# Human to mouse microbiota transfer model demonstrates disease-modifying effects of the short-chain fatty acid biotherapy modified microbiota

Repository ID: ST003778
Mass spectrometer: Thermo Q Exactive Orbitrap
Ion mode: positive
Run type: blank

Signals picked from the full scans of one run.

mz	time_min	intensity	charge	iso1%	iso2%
352.877	9.16	8.4e4	-	-	-
1052.763	9.16	8.3e4	-	-	-
343.155	9.18	1.2e5	-	-	-
187.108	9.18	9.7e4	-	-	-
138.055	9.18	9.1e4	-	-	-
862.812	9.18	8.5e4	-	-	-
462.350	9.19	2.3e5	2	88	-
590.856	9.19	8.8e4	-	-	-
137.071	9.21	8.3e4	-	-	-
233.915	9.22	2.0e5	-	-	-
212.123	9.22	1.4e5	-	-	-
413.791	9.22	1.2e5	-	-	-
340.316	9.22	1.2e5	-	-	-
130.958	9.22	9.3e4	-	-	-
285.241	9.22	8.8e4	-	-	-
136.062	9.22	8.2e4	-	-	-
166.051	9.24	2.8e5	-	-	-
212.062	9.24	1.3e5	-	-	-
340.193	9.24	1.2e5	-	-	-
228.233	9.24	9.5e4	-	-	-
224.092	9.24	9.3e4	-	-	-
156.114	9.24	8.5e4	-	-	-
196.097	9.24	8.3e4	-	-	-
100.112	9.25	2.2e5	-	-	-
151.116	9.25	2.0e5	-	-	-
166.108	9.25	1.2e5	-	-	-
182.154	9.25	9.9e4	-	-	-
542.858	9.25	9.2e4	-	-	-
203.107	9.25	8.4e4	-	-	-
418.292	9.27	3.7e5	1	34	-
309.157	9.27	1.0e5	-	-	-
125.108	9.27	9.6e4	-	-	-
453.410	9.28	1.3e5	-	-	-
527.885	9.28	8.8e4	-	-	-
157.097	9.28	8.2e4	-	-	-
102.034	9.30	1.7e5	-	-	-
1030.778	9.30	1.3e5	-	-	-
418.853	9.30	8.5e4	-	-	-
227.199	9.30	8.4e4	-	-	-
193.119	9.33	1.5e5	-	-	-
362.023	9.33	1.2e5	-	-	-
148.040	9.33	9.6e4	-	-	-
480.823	9.33	8.7e4	-	-	-
206.155	9.35	1.1e5	-	-	-
862.811	9.35	9.5e4	-	-	-
226.937	9.35	9.5e4	-	-	-
212.062	9.36	1.6e5	-	-	-
340.191	9.36	1.6e5	-	-	-
355.223	9.38	3.5e5	1	27	-
486.836	9.38	1.2e5	-	-	-
227.140	9.38	1.1e5	-	-	-
262.144	9.38	1.1e5	-	-	-
158.166	9.39	1.0e5	-	-	-
204.124	9.39	9.4e4	-	-	-
671.835	9.39	8.8e4	-	-	-
384.221	9.39	8.5e4	-	-	-
141.066	9.39	8.5e4	-	-	-
221.118	9.39	8.4e4	-	-	-
226.128	9.41	1.6e5	-	-	-
373.185	9.41	9.4e4	-	-	-
101.108	9.42	1.4e5	-	-	-
334.866	9.42	1.3e5	-	-	-
340.316	9.42	1.2e5	-	-	-
411.156	9.42	1.1e5	-	-	-
275.176	9.42	9.2e4	-	-	-
127.087	9.42	8.8e4	-	-	-
100.112	9.44	2.2e5	-	-	-
226.905	9.44	1.4e5	-	-	-
396.219	9.45	1.2e5	-	-	-
210.150	9.45	1.1e5	-	-	-
118.066	9.45	1.1e5	-	-	-
906.775	9.45	8.5e4	-	-	-
212.112	9.47	1.9e5	-	-	-
142.123	9.47	1.1e5	-	-	-
614.809	9.47	1.0e5	-	-	-
86.060	9.47	9.5e4	-	-	-
332.258	9.47	8.9e4	-	-	-
685.829	9.48	8.2e4	-	-	-
621.857	9.50	1.1e5	-	-	-
326.281	9.50	8.9e4	-	-	-
640.833	9.52	1.2e5	-	-	-
352.876	9.52	1.1e5	-	-	-
663.849	9.52	1.1e5	-	-	-
212.140	9.53	9.7e4	-	-	-
340.181	9.53	8.6e4	-	-	-
202.119	9.55	9.9e4	-	-	-
195.066	9.56	1.1e5	-	-	-
272.234	9.56	9.9e4	-	-	-
105.074	9.56	9.6e4	-	-	-
187.127	9.56	9.5e4	-	-	-
320.172	9.56	9.5e4	-	-	-
228.087	9.56	8.6e4	-	-	-
340.329	9.58	2.0e5	-	-	-
509.278	9.58	1.9e5	-	-	-
340.204	9.58	1.6e5	-	-	-
212.068	9.58	1.5e5	-	-	-
705.839	9.58	1.0e5	-	-	-
244.130	9.58	1.0e5	-	-	-
732.801	9.58	9.8e4	-	-	-
480.822	9.58	9.6e4	-	-	-
240.133	9.58	8.8e4	-	-	-
253.192	9.58	8.7e4	-	-	-
115.087	9.58	8.4e4	-	-	-
114.066	9.59	1.7e5	-	-	-
264.146	9.59	9.6e4	-	-	-
229.155	9.59	9.2e4	-	-	-
184.061	9.61	1.5e5	-	-	-
210.113	9.62	9.2e4	-	-	-
679.572	9.62	9.0e4	-	-	-
212.176	9.62	8.4e4	-	-	-
496.300	9.64	1.4e5	-	-	-
546.796	9.64	1.1e5	-	-	-
207.160	9.67	2.5e5	-	-	-
663.849	9.67	1.2e5	-	-	-
808.800	9.67	1.0e5	-	-	-
454.382	9.67	8.9e4	-	-	-
262.144	9.67	8.4e4	-	-	-
146.118	9.69	1.1e5	-	-	-
685.830	9.69	8.5e4	-	-	-
212.057	9.70	1.4e5	-	-	-
758.821	9.70	1.3e5	-	-	-
155.130	9.70	9.3e4	-	-	-
166.108	9.72	1.1e5	-	-	-
187.108	9.72	9.3e4	-	-	-
185.129	9.73	1.0e5	-	-	-
822.794	9.73	1.0e5	-	-	-
235.689	9.75	2.6e5	-	-	-
182.154	9.75	9.9e4	-	-	-
643.838	9.75	8.4e4	-	-	-
621.857	9.76	9.7e4	-	-	-
316.188	9.76	9.0e4	-	-	-
125.108	9.76	8.7e4	-	-	-
138.055	9.76	8.3e4	-	-	-
166.090	9.78	3.7e5	-	-	-
1136.742	9.78	1.1e5	-	-	-
147.113	9.78	1.0e5	-	-	-
156.114	9.78	8.2e4	-	-	-
156.991	9.79	3.5e5	-	-	-
340.226	9.79	2.5e5	-	-	-
115.964	9.79	2.3e5	-	-	-
158.986	9.79	1.5e5	-	-	-
453.410	9.79	1.4e5	-	-	-
231.134	9.79	1.4e5	-	-	-
613.416	9.79	1.1e5	-	-	-
309.157	9.79	1.1e5	-	-	-
128.945	9.79	9.9e4	-	-	-
99.055	9.79	9.3e4	-	-	-
212.068	9.81	1.4e5	-	-	-
128.107	9.81	1.1e5	-	-	-
158.118	9.81	1.1e5	-	-	-
167.082	9.81	1.1e5	-	-	-
212.129	9.82	2.7e5	-	-	-
453.278	9.82	1.5e5	-	-	-
727.820	9.82	1.1e5	-	-	-
350.268	9.82	1.1e5	-	-	-
766.807	9.82	9.6e4	-	-	-
140.080	9.84	1.4e5	-	-	-
120.972	9.84	9.4e4	-	-	-
199.217	9.86	2.1e5	-	-	-
366.035	9.86	1.2e5	-	-	-
182.103	9.86	1.0e5	-	-	-
183.102	9.86	9.8e4	-	-	-
862.812	9.86	9.4e4	-	-	-
113.090	9.86	8.7e4	-	-	-
202.108	9.86	8.6e4	-	-	-
194.094	9.86	8.3e4	-	-	-
225.146	9.87	4.2e5	-	-	-
472.378	9.87	1.6e5	-	-	-
238.144	9.87	1.2e5	-	-	-
679.573	9.87	9.1e4	-	-	-
220.078	9.89	2.9e5	-	-	-
166.050	9.89	2.8e5	-	-	-
111.081	9.89	2.3e5	-	-	-
128.102	9.89	2.1e5	-	-	-
432.007	9.89	1.6e5	-	-	-
227.139	9.89	1.1e5	-	-	-
148.040	9.89	1.1e5	-	-	-
212.123	9.90	2.3e5	-	-	-
326.042	9.90	1.8e5	-	-	-
132.066	9.90	1.3e5	-	-	-
150.027	9.90	1.1e5	-	-	-
170.141	9.90	9.4e4	-	-	-
747.833	9.90	9.1e4	-	-	-
260.070	9.92	3.0e5	-	-	-
410.024	9.92	1.4e5	-	-	-
198.096	9.92	1.3e5	-	-	-
178.117	9.92	8.3e4	-	-	-
262.144	9.93	1.0e5	-	-	-
245.150	9.93	9.8e4	-	-	-
192.130	9.93	8.7e4	-	-	-
100.109	9.93	8.4e4	-	-	-
220.134	9.95	2.0e5	-	-	-
168.069	9.95	1.7e5	-	-	-
348.774	9.95	1.3e5	-	-	-
117.066	9.95	9.9e4	-	-	-
454.382	9.95	8.4e4	-	-	-
185.043	9.96	1.9e5	-	-	-
358.895	9.96	1.2e5	-	-	-
158.090	9.96	1.2e5	-	-	-
212.015	9.96	8.4e4	-	-	-
401.248	9.98	1.1e5	-	-	-
203.107	9.98	8.8e4	-	-	-
682.522	9.98	8.8e4	-	-	-
210.125	9.98	8.7e4	-	-	-
413.792	9.99	1.5e5	-	-	-
189.074	9.99	1.1e5	-	-	-
727.820	9.99	1.0e5	-	-	-
142.117	10.01	2.3e5	-	-	-
116.107	10.01	1.4e5	-	-	-
125.108	10.01	1.1e5	-	-	-
127.087	10.01	9.6e4	-	-	-
614.810	10.01	9.0e4	-	-	-
158.097	10.01	8.7e4	-	-	-
226.108	10.01	8.3e4	-	-	-
212.062	10.03	3.0e5	-	-	-
340.191	10.03	2.2e5	-	-	-
340.340	10.03	1.5e5	-	-	-
227.199	10.03	1.3e5	-	-	-
183.066	10.03	1.2e5	-	-	-
360.182	10.03	1.2e5	-	-	-
167.092	10.03	9.3e4	-	-	-
128.937	10.03	9.0e4	-	-	-
150.077	10.03	9.0e4	-	-	-
138.055	10.04	1.1e5	-	-	-
334.866	10.04	9.3e4	-	-	-
811.803	10.04	8.8e4	-	-	-
197.129	10.04	8.4e4	-	-	-
137.071	10.04	8.3e4	-	-	-
342.266	10.06	1.4e5	-	-	-
357.145	10.06	1.1e5	-	-	-
253.155	10.06	8.9e4	-	-	-
221.120	10.07	3.3e5	-	-	-
362.242	10.07	1.3e5	-	-	-
128.944	10.07	1.1e5	-	-	-
261.122	10.07	8.4e4	-	-	-
357.283	10.09	9.2e4	-	-	-
758.822	10.10	1.4e5	-	-	-
705.839	10.10	1.2e5	-	-	-
1030.778	10.10	1.1e5	-	-	-
679.573	10.10	9.0e4	-	-	-
186.113	10.10	8.7e4	-	-	-
177.091	10.12	1.4e5	-	-	-
372.250	10.12	1.3e5	-	-	-
643.839	10.12	1.2e5	-	-	-
264.146	10.12	1.1e5	-	-	-
195.066	10.12	9.6e4	-	-	-
88.076	10.13	2.5e5	-	-	-
480.823	10.13	1.0e5	-	-	-
288.108	10.15	1.2e5	-	-	-
590.857	10.15	1.1e5	-	-	-
135.061	10.15	1.1e5	-	-	-
302.566	10.15	1.0e5	-	-	-
256.166	10.15	8.2e4	-	-	-
946.796	10.17	1.3e5	-	-	-
146.051	10.18	2.8e5	-	-	-
747.831	10.18	1.3e5	-	-	-
842.803	10.18	9.6e4	-	-	-
141.051	10.18	9.5e4	-	-	-
128.944	10.20	9.4e4	-	-	-
212.112	10.21	3.3e5	-	-	-
234.186	10.21	1.6e5	-	-	-
204.088	10.21	1.3e5	-	-	-
142.050	10.21	1.1e5	-	-	-
316.189	10.21	1.1e5	-	-	-
559.857	10.21	1.0e5	-	-	-
579.867	10.21	9.9e4	-	-	-
100.112	10.23	1.8e5	-	-	-
440.831	10.23	1.2e5	-	-	-
698.792	10.23	1.0e5	-	-	-
396.219	10.23	9.3e4	-	-	-
188.176	10.23	8.8e4	-	-	-
215.114	10.23	8.7e4	-	-	-
130.050	10.24	3.0e5	-	-	-
340.192	10.24	1.5e5	-	-	-
682.522	10.24	1.2e5	-	-	-
157.098	10.24	9.9e4	-	-	-
612.837	10.24	8.7e4	-	-	-
449.193	10.26	3.2e5	1	33	-
676.813	10.26	1.3e5	-	-	-
359.161	10.26	9.8e4	-	-	-
210.124	10.26	9.6e4	-	-	-
320.172	10.26	8.6e4	-	-	-
274.140	10.27	2.6e5	-	-	-
116.144	10.27	1.9e5	-	-	-
285.242	10.29	1.2e5	-	-	-
228.233	10.29	1.1e5	-	-	-
157.170	10.30	1.3e5	-	-	-
187.108	10.30	1.2e5	-	-	-
464.337	10.30	9.9e4	-	-	-
212.177	10.30	9.6e4	-	-	-
842.803	10.32	1.2e5	-	-	-
128.964	10.32	1.1e5	-	-	-
232.129	10.32	8.9e4	-	-	-
141.066	10.32	8.4e4	-	-	-
614.812	10.33	1.1e5	-	-	-
862.811	10.33	1.1e5	-	-	-
158.118	10.33	1.0e5	-	-	-
227.199	10.33	9.2e4	-	-	-
679.573	10.33	9.1e4	-	-	-
601.848	10.33	8.7e4	-	-	-
414.851	10.33	8.6e4	-	-	-
239.118	10.35	9.2e4	-	-	-
360.182	10.35	8.9e4	-	-	-
290.885	10.35	8.4e4	-	-	-
340.226	10.37	2.2e5	-	-	-
592.831	10.37	1.3e5	-	-	-
727.821	10.37	1.0e5	-	-	-
304.249	10.37	9.4e4	-	-	-
144.102	10.38	1.8e5	-	-	-
178.100	10.38	1.4e5	-	-	-
144.080	10.38	1.3e5	-	-	-
212.129	10.40	3.6e5	-	-	-
222.065	10.40	1.9e5	-	-	-
102.034	10.40	1.2e5	-	-	-
250.190	10.40	8.9e4	-	-	-
202.119	10.41	9.8e4	-	-	-
197.129	10.43	9.0e4	-	-	-
209.103	10.43	8.8e4	-	-	-
1136.744	10.44	1.3e5	-	-	-
122.097	10.44	1.2e5	-	-	-
158.097	10.44	9.6e4	-	-	-
212.176	10.44	9.4e4	-	-	-
139.130	10.46	2.1e5	-	-	-
348.258	10.46	1.0e5	-	-	-
758.821	10.47	1.4e5	-	-	-
679.452	10.47	1.1e5	-	-	-
183.084	10.47	1.0e5	-	-	-
284.166	10.47	9.1e4	-	-	-
257.101	10.47	9.0e4	-	-	-
139.108	10.49	2.9e5	-	-	-
139.137	10.49	2.1e5	-	-	-
139.105	10.49	1.5e5	-	-	-
602.996	10.49	1.2e5	-	-	-
166.108	10.49	1.2e5	-	-	-
590.856	10.49	1.1e5	-	-	-
115.087	10.49	1.1e5	-	-	-
289.048	10.50	1.7e5	-	-	-
139.076	10.50	1.3e5	-	-	-
413.791	10.50	8.5e4	-	-	-
223.076	10.52	4.1e5	-	-	-
212.123	10.52	2.2e5	-	-	-
88.076	10.52	2.2e5	-	-	-
139.134	10.52	2.0e5	-	-	-
141.123	10.52	1.6e5	-	-	-
212.112	10.54	3.0e5	-	-	-
395.012	10.54	2.1e5	-	-	-
359.161	10.54	1.0e5	-	-	-
329.041	10.54	9.7e4	-	-	-
138.122	10.55	3.4e5	-	-	-
111.092	10.55	2.6e5	-	-	-
340.227	10.55	2.3e5	-	-	-
180.146	10.55	1.3e5	-	-	-
457.013	10.55	1.0e5	-	-	-
210.114	10.55	9.5e4	-	-	-
306.168	10.55	8.2e4	-	-	-
239.107	10.57	3.5e5	-	-	-
113.108	10.57	2.7e5	-	-	-
127.087	10.57	1.1e5	-	-	-
284.198	10.57	9.8e4	-	-	-
250.190	10.57	9.7e4	-	-	-
340.217	10.58	2.9e5	-	-	-
237.197	10.58	2.9e5	-	-	-
210.197	10.58	2.0e5	-	-	-
452.357	10.58	1.3e5	-	-	-
240.134	10.58	1.0e5	-	-	-
147.113	10.58	9.2e4	-	-	-
206.140	10.58	8.7e4	-	-	-
159.113	10.58	8.7e4	-	-	-
139.162	10.58	8.3e4	-	-	-
192.115	10.60	1.6e5	-	-	-
236.181	10.60	1.3e5	-	-	-
499.329	10.60	1.2e5	-	-	-
198.077	10.60	1.2e5	-	-	-
212.176	10.60	1.1e5	-	-	-
142.050	10.60	1.1e5	-	-	-
211.109	10.60	1.0e5	-	-	-
142.098	10.60	9.0e4	-	-	-
157.134	10.61	3.1e5	-	-	-
221.120	10.61	2.8e5	-	-	-
140.126	10.61	1.3e5	-	-	-
210.088	10.61	9.9e4	-	-	-
198.124	10.61	9.0e4	-	-	-
163.133	10.61	8.5e4	-	-	-
453.278	10.63	1.3e5	-	-	-
413.861	10.63	9.1e4	-	-	-
340.205	10.64	1.5e5	-	-	-
493.401	10.64	1.2e5	-	-	-
1030.778	10.66	1.3e5	-	-	-
179.107	10.66	1.1e5	-	-	-
105.074	10.66	9.2e4	-	-	-
284.166	10.67	1.1e5	-	-	-
182.082	10.67	9.8e4	-	-	-
302.565	10.69	1.4e5	-	-	-
105.070	10.69	1.1e5	-	-	-
253.155	10.69	1.1e5	-	-	-
171.121	10.71	1.0e5	-	-	-
760.793	10.71	9.4e4	-	-	-
239.174	10.71	9.2e4	-	-	-
1220.720	10.71	8.6e4	-	-	-
100.112	10.72	1.6e5	-	-	-
